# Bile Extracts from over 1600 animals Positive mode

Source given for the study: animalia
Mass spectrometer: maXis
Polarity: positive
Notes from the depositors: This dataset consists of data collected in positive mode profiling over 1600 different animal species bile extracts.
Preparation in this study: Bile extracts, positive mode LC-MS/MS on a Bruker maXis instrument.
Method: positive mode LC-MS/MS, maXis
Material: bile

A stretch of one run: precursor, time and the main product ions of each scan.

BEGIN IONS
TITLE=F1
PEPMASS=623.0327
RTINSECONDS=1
287.946 49
289.943 68
291.940 58
331.952 117
351.960 76
353.955 68
373.964 45
393.969 215
413.976 164
415.971 140
455.988 221
457.982 57
475.994 217
477.988 428
540.006 999
541.009 112
558.016 336
623.031 991
END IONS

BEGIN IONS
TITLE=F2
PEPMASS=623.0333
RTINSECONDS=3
125.992 51
289.941 79
331.954 113
351.959 78
373.967 54
393.969 260
395.965 50
413.978 124
415.973 137
455.986 206
457.984 63
475.993 200
477.987 362
478.988 53
540.005 983
541.010 143
558.017 333
623.031 999
END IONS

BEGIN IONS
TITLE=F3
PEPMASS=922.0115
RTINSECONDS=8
301.140 999
302.144 154
303.148 48
349.057 42
643.868 39
644.019 116
644.967 46
645.012 46
922.012 504
END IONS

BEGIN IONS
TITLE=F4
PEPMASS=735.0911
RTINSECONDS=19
114.065 999
115.067 152
116.070 72
295.941 53
322.020 61
622.028 143
644.016 66
END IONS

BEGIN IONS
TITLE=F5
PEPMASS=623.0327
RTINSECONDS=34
287.945 51
289.943 88
309.952 48
331.954 133
351.957 87
393.970 264
413.974 136
415.971 147
455.989 230
457.982 55
475.993 239
477.990 428
478.992 53
540.006 999
541.008 120
558.016 350
559.020 52
623.032 935
END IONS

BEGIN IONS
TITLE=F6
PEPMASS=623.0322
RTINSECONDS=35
269.941 62
289.944 66
290.924 57
331.955 146
351.962 124
353.954 72
373.961 72
393.970 259
413.975 172
415.973 167
455.989 239
457.984 76
475.992 269
477.989 417
540.007 979
541.007 116
558.018 407
623.032 999
END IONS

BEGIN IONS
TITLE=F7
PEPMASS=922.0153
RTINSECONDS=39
301.060 52
301.140 999
302.067 47
302.146 198
342.166 56
355.076 60
644.024 66
922.008 747
END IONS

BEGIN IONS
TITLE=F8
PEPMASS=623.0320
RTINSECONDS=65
287.949 57
289.942 90
331.953 169
351.955 92
353.956 51
373.966 52
393.970 217
413.979 156
415.975 146
455.987 181
457.985 71
475.994 238
477.988 423
478.982 51
540.006 999
541.011 133
558.017 355
623.032 969
END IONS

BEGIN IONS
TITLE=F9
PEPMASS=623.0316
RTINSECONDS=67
287.947 50
289.946 75
331.954 123
351.956 69
353.950 58
373.964 50
393.970 206
395.967 52
413.978 127
415.974 156
455.987 189
457.984 61
475.988 189
477.990 369
540.006 999
541.008 124
558.017 302
623.032 918
END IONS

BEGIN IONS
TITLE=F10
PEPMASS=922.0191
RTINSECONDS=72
301.066 83
301.141 999
302.135 152
319.148 51
342.172 50
558.800 55
622.039 58
643.995 145
922.016 656
END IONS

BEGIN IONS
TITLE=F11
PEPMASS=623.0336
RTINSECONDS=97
204.974 48
289.943 61
329.959 51
331.956 134
351.960 91
373.960 47
393.972 222
413.979 145
415.970 129
455.988 218
457.986 71
475.995 256
477.990 386
478.994 57
540.006 984
541.012 105
558.019 326
623.033 999
END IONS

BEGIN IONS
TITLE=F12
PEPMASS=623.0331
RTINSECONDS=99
287.949 57
289.944 66
291.941 53
331.953 105
351.958 97
373.961 64
393.971 269
413.975 161
415.972 161
455.988 205
457.983 56
475.997 201
477.988 377
540.006 999
541.008 129
558.017 301
559.017 55
623.034 928
END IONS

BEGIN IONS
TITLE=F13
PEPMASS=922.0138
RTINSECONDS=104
301.137 999
302.147 322
303.236 88
623.006 53
643.986 73
644.032 62
766.779 52
855.293 56
922.012 853
END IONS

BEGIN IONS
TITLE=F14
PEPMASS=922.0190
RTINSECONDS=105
175.046 40
301.071 40
301.139 999
302.109 64
302.150 99
371.003 38
644.024 79
922.007 475
END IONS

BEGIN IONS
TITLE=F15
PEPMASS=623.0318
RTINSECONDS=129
269.940 49
289.945 77
291.935 56
331.955 129
351.956 106
373.959 67
393.972 231
395.964 52
413.979 167
415.970 107
455.989 217
457.979 77
475.993 237
477.988 412
540.007 999
541.009 108
558.015 336
623.033 955
END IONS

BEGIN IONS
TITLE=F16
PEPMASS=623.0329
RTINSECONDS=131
269.938 42
289.942 80
331.954 129
351.958 74
353.960 49
393.970 227
413.978 121
415.971 140
455.985 215
457.983 58
475.993 225
477.990 381
478.983 48
540.006 999
541.008 110
558.018 311
559.026 61
623.031 904
END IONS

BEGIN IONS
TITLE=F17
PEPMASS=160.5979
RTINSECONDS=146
114.126 999
144.070 508
146.077 318
155.060 334
156.078 305
END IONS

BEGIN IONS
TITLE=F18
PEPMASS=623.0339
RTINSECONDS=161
289.943 75
329.959 55
331.951 147
351.958 91
353.955 57
373.965 63
393.969 267
413.978 173
415.970 131
455.987 196
457.985 58
475.993 217
477.988 363
478.985 58
540.007 999
541.011 105
558.018 343
623.033 854
END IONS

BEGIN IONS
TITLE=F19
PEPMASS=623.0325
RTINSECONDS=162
287.945 51
289.942 83
331.951 108
351.961 117
353.955 68
373.966 46
393.969 282
413.974 206
415.972 157
455.988 192
457.983 53
475.993 272
477.992 418
478.980 54
540.005 999
541.011 136
558.015 374
623.032 898
END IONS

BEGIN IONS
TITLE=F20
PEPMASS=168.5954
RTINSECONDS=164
98.087 226
114.129 697
132.062 186
143.066 301
150.009 999
151.022 330
152.011 372
154.982 178
155.061 600
156.071 519
163.014 291
164.021 519
165.018 244
166.031 199
END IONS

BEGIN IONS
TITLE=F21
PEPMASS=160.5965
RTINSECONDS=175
101.059 999
138.018 569
142.056 539
151.017 671
END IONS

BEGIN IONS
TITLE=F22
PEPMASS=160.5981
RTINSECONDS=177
101.055 608
106.997 721
114.124 730
114.137 799
117.015 756
144.067 938
151.020 999
END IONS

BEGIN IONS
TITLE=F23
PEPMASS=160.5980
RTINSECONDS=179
114.130 999
136.002 211
143.060 217
143.077 235
144.065 739
151.018 890
153.023 326
END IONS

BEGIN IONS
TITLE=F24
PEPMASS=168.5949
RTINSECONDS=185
114.108 176
114.128 421
139.991 152
142.052 245
142.156 159
143.066 167
150.006 893
151.019 150
152.005 208
155.062 999
156.056 200
162.008 260
163.999 180
164.029 513
END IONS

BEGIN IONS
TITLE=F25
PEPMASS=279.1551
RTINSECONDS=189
105.070 102
121.027 116
129.070 49
148.084 46
148.117 48
149.023 999
150.022 71
156.014 80
167.039 101
173.092 47
179.039 62
187.058 56
191.085 61
192.089 92
204.096 49
219.068 46
233.130 116
END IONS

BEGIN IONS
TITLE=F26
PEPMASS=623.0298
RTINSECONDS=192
125.991 48
289.941 75
290.927 47
331.953 119
351.955 77
353.954 49
391.975 51
393.966 219
413.973 146
415.971 126
455.987 194
457.983 62
475.991 248
477.990 392
540.005 999
541.005 120
558.016 364
623.031 911
END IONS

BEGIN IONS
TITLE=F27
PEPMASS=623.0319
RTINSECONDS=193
269.937 67
287.947 58
289.944 110
291.938 62
331.951 158
351.960 93
352.946 57
393.970 229
413.977 165
415.972 140
455.987 212
457.984 82
475.993 274
477.989 429
540.006 999
541.009 133
558.020 371
623.034 973
END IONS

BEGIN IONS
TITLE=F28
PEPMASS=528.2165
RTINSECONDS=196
98.093 54
142.134 54
142.159 377
143.161 110
211.034 142
223.023 129
233.077 52
259.173 54
276.961 54
278.969 54
279.026 90
279.089 999
280.095 246
281.084 248
282.086 54
352.169 307
353.179 140
354.176 115
END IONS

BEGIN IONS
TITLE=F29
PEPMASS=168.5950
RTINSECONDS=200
112.024 108
114.126 762
122.998 106
142.150 113
150.011 999
151.015 290
151.974 110
152.010 490
153.017 111
154.021 97
167.008 124
END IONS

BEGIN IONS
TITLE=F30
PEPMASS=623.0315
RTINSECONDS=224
287.950 51
289.944 60
331.953 128
351.957 86
353.957 73
391.974 60
393.968 202
413.980 161
415.972 146
455.987 252
457.989 66
475.995 228
477.989 453
478.989 53
540.007 999
541.011 139
558.017 349
623.032 904
END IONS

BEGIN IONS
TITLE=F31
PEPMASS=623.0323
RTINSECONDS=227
289.943 88
329.963 53
331.954 122
351.959 102
353.955 60
373.965 48
393.971 225
395.970 49
413.975 180
415.971 159
455.986 164
475.994 218
477.989 350
478.979 49
540.007 949
541.007 122
558.019 335
623.030 999
END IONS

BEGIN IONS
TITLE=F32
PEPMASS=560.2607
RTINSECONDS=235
96.080 44
161.120 35
167.023 34
540.235 44
558.040 34
558.249 104
560.264 999
END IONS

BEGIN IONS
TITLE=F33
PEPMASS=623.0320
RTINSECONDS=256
289.942 77
291.937 69
331.950 119
351.959 83
353.956 50
373.963 51
393.970 240
413.977 162
415.974 213
455.987 225
457.980 70
475.993 259
477.989 414
478.991 53
540.005 999
541.008 124
558.016 336
623.030 883
END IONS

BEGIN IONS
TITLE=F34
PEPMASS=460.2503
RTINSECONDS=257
105.074 60
107.086 102
126.021 344
145.102 72
185.088 79
199.143 112
208.063 999
209.067 85
211.141 92
213.165 192
227.141 221
227.183 88
239.175 71
248.098 84
255.184 116
319.240 68
337.250 300
338.253 97
END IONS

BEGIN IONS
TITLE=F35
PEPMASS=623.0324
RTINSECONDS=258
289.944 63
331.950 106
351.959 84
353.956 44
393.970 215
395.968 47
413.977 143
415.971 155
455.986 182
457.984 52
475.994 213
477.989 364
478.990 44
540.006 920
541.010 114
558.018 321
559.017 41
623.031 999
END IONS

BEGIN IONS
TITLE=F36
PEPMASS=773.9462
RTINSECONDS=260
126.022 20
208.063 228
209.066 18
337.252 287
338.256 67
462.265 999
463.269 295
464.269 90
465.269 27
480.277 186
481.279 58
482.274 16
498.288 226
499.287 69
500.287 19
516.297 366
517.302 110
518.299 30
END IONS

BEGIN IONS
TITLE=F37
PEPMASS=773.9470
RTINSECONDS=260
208.064 240
209.064 29
337.251 306
338.255 74
339.257 14
462.266 999
463.270 279
464.262 71
465.275 19
480.277 188
481.281 74
482.278 22
498.287 250
499.292 69
500.293 22
516.298 381
517.303 114
518.302 54
END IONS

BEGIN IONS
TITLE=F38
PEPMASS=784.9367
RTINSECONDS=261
208.064 281
337.253 244
338.262 93
413.262 114
462.266 900
463.270 331
464.271 108
480.272 115
481.278 71
498.289 190
499.289 75
502.257 79
516.298 300
517.294 96
520.268 145
538.281 999
539.285 235
540.278 75
END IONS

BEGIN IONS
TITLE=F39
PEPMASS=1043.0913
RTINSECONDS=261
462.265 497
463.268 189
480.273 130
498.230 53
498.283 332
499.291 76
516.299 664
517.298 253
518.300 84
520.261 83
538.212 148
538.278 999
539.283 313
540.284 66
1031.529 65
1031.602 199
1032.600 146
1033.621 67
END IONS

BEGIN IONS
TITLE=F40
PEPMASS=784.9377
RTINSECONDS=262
148.002 78
208.060 267
337.250 247
413.258 78
431.264 89
462.267 917
463.271 320
464.265 99
480.272 84
498.290 233
502.265 130
516.294 309
520.271 184
538.187 110
538.282 999
539.215 99
539.283 301
540.287 113
END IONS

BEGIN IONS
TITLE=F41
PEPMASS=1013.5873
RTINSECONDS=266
148.005 71
208.063 249
337.247 176
460.228 97
462.266 999
463.268 300
478.261 85
480.281 235
498.283 167
499.281 85
500.246 144
516.300 291
517.298 69
520.265 200
538.287 305
539.291 83
540.245 76
560.264 77
END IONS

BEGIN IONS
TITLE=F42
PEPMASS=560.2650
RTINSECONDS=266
116.064 30
126.004 37
131.086 33
148.002 36
163.152 29
169.087 31
203.115 29
227.136 30
255.212 39
371.039 31
436.302 38
455.288 31
504.265 30
514.215 46
518.185 37
525.260 37
557.201 30
560.261 999
END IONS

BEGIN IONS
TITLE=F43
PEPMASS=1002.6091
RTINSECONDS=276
201.163 13
208.063 13
339.267 26
464.281 999
465.285 325
466.283 91
467.285 19
482.292 136
483.295 43
484.294 14
500.302 29
501.306 10
999.604 11
END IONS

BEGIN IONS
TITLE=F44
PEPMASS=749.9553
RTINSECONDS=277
126.021 10
175.149 10
201.164 17
208.064 20
215.177 14
288.126 12
339.267 37
382.201 11
464.281 999
465.285 302
466.283 83
467.284 21
482.293 108
483.297 38
500.304 14
END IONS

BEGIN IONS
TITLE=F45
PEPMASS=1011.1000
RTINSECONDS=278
464.280 922
465.284 276
466.287 88
482.292 412
483.295 100
484.290 32
486.279 21
500.308 146
501.310 46
504.273 108
505.284 33
516.302 29
522.286 999
523.291 300
524.288 97
999.602 69
1000.620 47
1001.597 18
END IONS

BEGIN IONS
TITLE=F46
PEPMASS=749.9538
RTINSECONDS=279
126.021 11
201.163 16
208.063 21
215.181 12
288.128 11
321.257 10
339.266 40
340.272 11
464.281 999
465.285 298
466.283 93
467.286 18
482.292 120
483.296 32
500.303 18
END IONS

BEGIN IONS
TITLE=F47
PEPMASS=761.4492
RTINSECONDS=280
148.004 49
201.162 44
339.268 50
464.280 999
465.286 359
466.278 97
467.284 26
482.291 149
483.294 36
486.266 302
487.268 97
488.266 34
504.276 314
505.276 101
506.277 34
522.285 687
523.289 246
524.285 62
END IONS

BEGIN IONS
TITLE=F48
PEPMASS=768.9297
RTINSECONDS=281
126.024 32
149.133 27
201.164 45
302.135 29
314.139 27
339.261 54
464.283 999
465.284 278
466.283 86
482.291 75
486.267 98
502.224 89
503.233 27
504.272 175
505.280 51
522.285 432
523.292 116
544.269 67
END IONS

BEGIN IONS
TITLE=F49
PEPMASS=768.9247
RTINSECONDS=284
208.062 85
321.256 40
339.270 90
462.274 35
464.283 999
465.286 319
466.296 55
482.254 42
482.299 91
486.267 167
487.275 69
500.300 49
502.209 37
504.277 192
522.281 483
523.253 77
523.288 119
544.263 51
END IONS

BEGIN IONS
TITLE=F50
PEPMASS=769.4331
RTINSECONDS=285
201.165 48
339.248 46
464.180 81
464.281 999
465.280 218
466.262 92
466.297 96
482.299 110
486.210 44
486.263 248
490.261 55
504.272 250
505.272 75
522.202 61
522.286 536
523.297 112
524.281 77
544.268 58
END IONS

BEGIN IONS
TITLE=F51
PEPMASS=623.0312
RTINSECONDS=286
289.947 76
329.955 54
331.954 139
351.960 91
353.956 53
393.968 235
395.964 54
413.978 172
415.975 161
455.989 206
457.983 75
475.994 274
477.990 387
478.983 73
540.006 999
541.009 120
558.018 383
623.031 858
END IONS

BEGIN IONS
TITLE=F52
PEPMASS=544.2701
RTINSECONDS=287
143.089 25
244.178 14
255.221 14
304.234 15
436.078 14
524.223 24
526.257 36
526.953 14
538.258 18
541.224 17
542.248 20
544.269 999
END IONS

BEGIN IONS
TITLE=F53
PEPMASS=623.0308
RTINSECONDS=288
204.974 48
289.940 74
331.954 126
351.955 98
352.947 48
353.959 86
373.963 66
393.969 236
413.975 149
415.973 156
455.986 205
457.981 60
475.994 239
477.988 393
540.007 999
541.008 126
558.018 366
623.032 950
END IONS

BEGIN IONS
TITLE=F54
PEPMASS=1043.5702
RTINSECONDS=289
464.283 140
465.290 61
482.296 58
496.261 60
504.272 92
509.289 49
522.284 315
523.280 119
524.294 80
544.269 999
545.213 49
545.270 275
546.275 91
1003.535 47
1021.543 60
1021.592 57
1040.557 53
1043.556 120
END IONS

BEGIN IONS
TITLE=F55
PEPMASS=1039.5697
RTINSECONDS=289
255.203 165
464.286 264
465.272 73
478.256 211
480.271 78
486.278 136
496.259 97
502.212 76
504.222 116
504.274 157
522.285 508
523.291 155
524.296 80
538.273 143
544.269 999
545.270 363
965.491 135
966.502 76
END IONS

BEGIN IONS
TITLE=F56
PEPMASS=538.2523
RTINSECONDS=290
109.097 51
121.105 58
122.026 45
126.022 45
148.004 103
157.105 58
223.151 49
241.168 50
253.996 44
255.211 51
319.233 46
383.336 70
413.252 41
502.224 108
520.162 56
520.240 301
522.338 45
538.248 999
END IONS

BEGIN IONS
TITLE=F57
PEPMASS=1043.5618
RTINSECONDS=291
253.210 49
255.209 148
464.242 54
464.287 69
478.246 96
479.261 57
486.259 106
490.267 60
504.270 85
522.255 94
523.296 94
544.172 69
544.273 999
545.264 289
546.258 100
842.475 49
1041.483 86
1041.522 74
END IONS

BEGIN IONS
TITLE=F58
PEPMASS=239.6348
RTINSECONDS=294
95.086 81
107.082 85
108.011 140
119.087 93
126.021 999
131.086 88
133.100 364
134.105 90
143.089 134
147.112 113
149.095 70
161.098 60
163.096 70
173.095 107
173.134 65
175.111 62
183.108 95
189.165 75
END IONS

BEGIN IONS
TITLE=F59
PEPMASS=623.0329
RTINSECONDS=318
269.934 59
289.944 85
329.954 56
331.954 143
333.951 62
351.962 121
373.963 69
393.967 193
413.977 174
415.972 157
455.990 251
457.986 62
475.993 282
477.989 412
540.007 999
541.008 110
558.020 353
623.033 917
END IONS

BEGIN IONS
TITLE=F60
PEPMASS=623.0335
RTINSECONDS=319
269.936 50
289.941 58
291.935 50
331.950 111
351.959 118
353.960 56
373.966 52
393.973 267
413.975 139
415.974 133
455.983 220
457.974 54
475.994 226
477.988 366
540.003 999
541.007 123
558.017 366
623.033 828
END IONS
